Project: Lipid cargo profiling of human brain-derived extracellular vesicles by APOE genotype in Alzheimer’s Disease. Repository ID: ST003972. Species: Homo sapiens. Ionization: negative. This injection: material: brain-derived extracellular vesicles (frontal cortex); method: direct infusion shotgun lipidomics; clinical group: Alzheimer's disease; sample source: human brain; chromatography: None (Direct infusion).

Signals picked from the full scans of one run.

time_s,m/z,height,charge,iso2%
90,566.955,1.8e5,-,-
90,791.543,1.8e5,-,-
90,988.847,1.7e5,-,-
90,586.498,1.6e5,-,-
90,558.967,1.6e5,-,-
90,575.358,1.6e5,-,-
90,858.524,1.5e5,-,-
90,942.931,1.5e5,-,-
90,844.565,1.5e5,-,-
90,568.971,1.4e5,-,-
90,858.779,1.4e5,-,-
90,671.964,1.4e5,-,-
90,742.960,1.4e5,-,-
90,825.551,1.3e5,-,-
90,577.353,1.3e5,-,-
90,574.959,1.3e5,-,-
90,734.957,1.3e5,-,-
90,606.967,1.2e5,-,-
92,936.941,4.4e5,-,-
92,857.521,2.8e5,-,-
92,601.364,2.1e5,-,-
92,818.490,1.6e5,-,-
92,603.477,1.5e5,-,-
92,771.958,1.3e5,-,-
92,585.367,1.3e5,-,-
96,790.539,2.8e5,-,-
96,750.546,2.6e5,-,-
96,726.546,1.8e5,-,-
96,700.531,1.4e5,1,-
96,794.549,1.3e6,1,-
96,768.534,5.5e5,1,-
96,765.570,4.4e5,-,-
96,810.531,3.0e5,-,-
96,717.510,2.4e5,-,-
96,773.573,2.2e5,-,-
96,814.564,2.0e5,-,-
96,947.777,2.0e5,-,-
96,973.787,1.5e5,-,-
96,744.557,1.4e5,-,-
96,775.551,1.3e5,-,-
96,847.648,1.3e5,-,-
96,683.596,1.3e5,-,-
96,823.585,1.3e5,-,-
96,773.536,1.3e5,-,-
99,742.943,3.2e5,-,-
99,774.548,1.7e5,-,-
99,982.851,1.2e5,-,-
100,984.829,3.9e5,-,-
100,848.547,2.5e5,1,-
100,590.973,1.6e5,-,-
100,761.954,2.1e5,-,-
100,659.949,1.7e5,-,-
100,790.942,1.5e5,-,-
101,786.854,1.5e7,-,-
101,886.848,1.2e7,-,-
101,918.838,3.0e6,-,-
101,826.943,8.3e5,1,-
101,821.859,6.7e5,-,-
101,672.273,6.2e5,-,-
101,736.953,5.4e5,-,-
101,604.969,4.6e5,-,-
101,776.946,4.4e5,-,-
101,704.963,4.0e5,-,-
101,792.940,4.0e5,1,-
101,736.857,3.9e5,-,-
101,902.843,3.4e5,-,-
101,575.316,3.1e5,-,-
101,802.849,3.0e5,-,-
101,754.943,2.5e5,-,-
101,888.853,2.2e5,-,-
101,592.951,2.2e5,-,-
101,766.574,2.2e5,-,-
101,907.641,2.1e5,-,-
101,842.937,2.1e5,-,-
101,760.515,2.0e5,-,-
101,731.526,2.0e5,-,-
101,608.964,1.9e5,-,-
101,585.436,1.9e5,-,-
101,626.970,1.7e5,-,-
101,617.359,1.7e5,-,-
101,670.865,1.6e5,-,-
101,602.530,1.6e5,-,-
101,812.548,1.6e5,-,-
101,916.658,1.6e5,-,-
101,737.540,1.5e5,-,-
101,602.328,1.5e5,-,-
101,758.955,1.5e5,-,-
101,854.937,1.4e5,-,-
101,770.859,1.3e5,-,-
101,602.973,1.3e5,-,-
101,817.582,1.3e5,-,-
101,600.881,1.3e5,-,-
101,986.921,1.3e5,-,-
101,774.576,1.2e5,-,-
102,620.868,1.0e6,1,-
102,870.949,5.3e5,-,-
102,692.946,3.1e5,-,-
102,559.954,2.9e5,-,-
102,720.958,2.3e5,-,-
102,624.975,1.9e5,-,-
102,756.940,1.9e5,-,-
102,703.494,1.7e5,-,-
102,656.946,1.7e5,-,-
102,924.771,1.7e5,-,-
102,834.952,1.6e5,-,-
102,615.379,1.5e5,-,-
102,609.457,1.5e5,-,-
102,572.483,1.4e5,2,-
102,744.956,1.3e5,-,-
102,629.559,1.3e5,-,-
102,688.952,1.2e5,-,-
102,554.972,1.3e5,-,-
104,887.851,2.0e6,-,-
104,953.843,1.8e6,-,-
104,987.845,1.3e6,-,-
104,770.955,7.6e5,-,-
104,838.563,5.4e5,1,15
104,572.502,4.4e5,-,-
104,768.959,3.5e5,-,-
104,892.934,3.4e5,-,-
104,557.337,3.2e5,-,-
104,668.965,3.0e5,-,-
104,654.950,2.9e5,-,-
104,720.941,2.7e5,-,-
104,970.944,2.6e5,-,-
104,788.859,2.5e5,-,-
104,972.837,2.5e5,-,-
104,936.845,2.3e5,-,-
104,702.967,2.2e5,-,-
104,636.863,2.2e5,-,-
104,804.957,2.1e5,-,-
104,824.547,2.0e5,-,-
104,905.625,2.0e5,-,-
104,854.851,1.9e5,-,-
104,902.938,1.8e5,-,-
104,934.946,1.7e5,-,-
104,691.422,1.7e5,-,-
104,958.772,1.6e5,-,-
104,890.640,1.6e5,-,-
104,811.535,1.5e5,-,-
104,724.951,1.5e5,-,-
104,759.557,1.5e5,1,-
104,909.553,1.4e5,-,-
104,588.959,1.4e5,2,-
104,633.400,1.4e5,-,-
104,820.935,2.6e5,-,-
104,816.579,2.1e5,-,-
104,844.646,1.8e5,-,-
104,920.927,1.7e5,-,-
104,738.963,1.3e5,-,-
106,837.551,1.6e5,-,-
106,816.534,1.4e5,-,-
110,690.947,3.3e5,-,-
110,680.959,1.4e5,-,-
110,642.948,3.4e5,-,-
110,654.950,3.1e5,-,-
110,754.944,2.9e5,-,-
110,720.942,2.8e5,-,-
110,820.936,2.7e5,-,-
110,810.948,2.6e5,-,-
110,609.952,2.5e5,-,-
110,575.316,2.4e5,-,-
110,854.937,2.4e5,-,-
110,834.952,2.3e5,-,-
110,920.928,1.9e5,-,-
110,858.932,1.9e5,-,-
110,617.359,1.8e5,-,-
110,744.956,1.6e5,-,-
110,934.946,1.5e5,-,-
110,588.959,1.5e5,-,-
110,942.931,1.3e5,-,-
110,886.926,1.3e5,-,-
111,724.951,1.4e5,-,-
114,790.555,2.2e5,-,-
114,703.495,1.4e5,-,-
115,676.872,1.9e5,-,-
115,776.866,1.3e5,-,-
120,585.436,1.4e5,-,-
120,892.621,1.3e5,-,-
121,788.547,2.2e6,1,11
121,834.532,1.7e6,1,16
121,888.626,5.3e5,1,-
121,627.562,3.8e5,1,-
121,921.853,3.6e5,-,-
121,839.566,2.2e5,1,-
121,902.642,1.9e5,-,-
121,824.547,1.6e5,-,-
121,731.526,1.6e5,-,-
121,669.460,1.6e5,1,-
121,747.520,1.6e5,1,-
121,947.777,1.6e5,-,-
121,586.498,1.3e5,-,-
121,885.553,1.5e6,-,-
121,794.550,1.3e6,1,29
121,599.530,1.1e6,1,26
121,571.499,1.0e6,1,31
121,600.514,7.8e5,1,31
121,768.534,4.6e5,1,-
121,765.570,3.8e5,1,-
121,904.621,2.8e5,1,-
